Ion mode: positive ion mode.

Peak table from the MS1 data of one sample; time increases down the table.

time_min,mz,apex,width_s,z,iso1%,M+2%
10.72,156.040,7.6e3,11,-,-,-
10.72,171.993,1.6e4,20,-,-,-
10.72,191.941,6.2e3,64,-,-,-
10.73,279.096,5.7e3,3,-,-,-
10.74,248.904,5.1e3,2,-,-,-
10.75,261.898,5.3e3,3,-,-,-
10.75,231.904,4.3e3,6,-,-,-
10.79,302.927,7.3e3,17,-,-,-
10.79,199.187,4.6e3,39,-,-,-
10.80,177.950,1.3e4,16,1,6,-
10.80,98.513,7.6e3,21,-,-,-
10.80,218.974,1.3e4,14,-,-,-
10.80,279.096,6.9e3,3,-,-,-
10.82,115.978,5.5e3,41,-,-,-
10.85,318.898,9.3e3,22,-,-,-
10.86,155.988,4.8e3,3,-,-,-
10.86,199.976,4.6e3,21,-,-,-
10.86,279.092,6.7e3,22,-,-,-
10.88,234.946,6.9e3,8,-,-,-
10.89,261.898,5.4e3,24,-,-,-
10.91,248.900,6.0e3,16,-,-,-
10.92,111.970,1.4e4,15,-,-,-
10.92,166.469,4.6e3,24,-,-,-
10.93,114.966,1.2e4,39,-,-,-
10.93,276.895,9.1e3,26,-,-,-
10.94,277.870,4.3e3,3,-,-,-
10.94,323.878,5.4e3,30,-,-,-
10.95,334.871,6.5e3,21,-,-,-
10.96,259.895,9.3e3,8,-,-,-
10.96,145.956,5.3e3,32,-,-,-
10.96,259.892,9.1e3,6,-,-,-
10.98,129.953,6.7e3,41,-,-,-
11.00,88.952,2.3e4,1,-,-,-
11.00,198.940,1.4e4,2,-,-,-
11.00,131.085,1.1e4,1,-,-,-
11.00,299.046,1.0e4,3,-,-,-
11.00,350.836,9.7e3,2,-,-,-
11.00,100.111,9.6e3,2,-,-,-
11.00,220.874,8.2e3,3,-,-,-
11.00,280.095,6.9e3,2,-,-,-
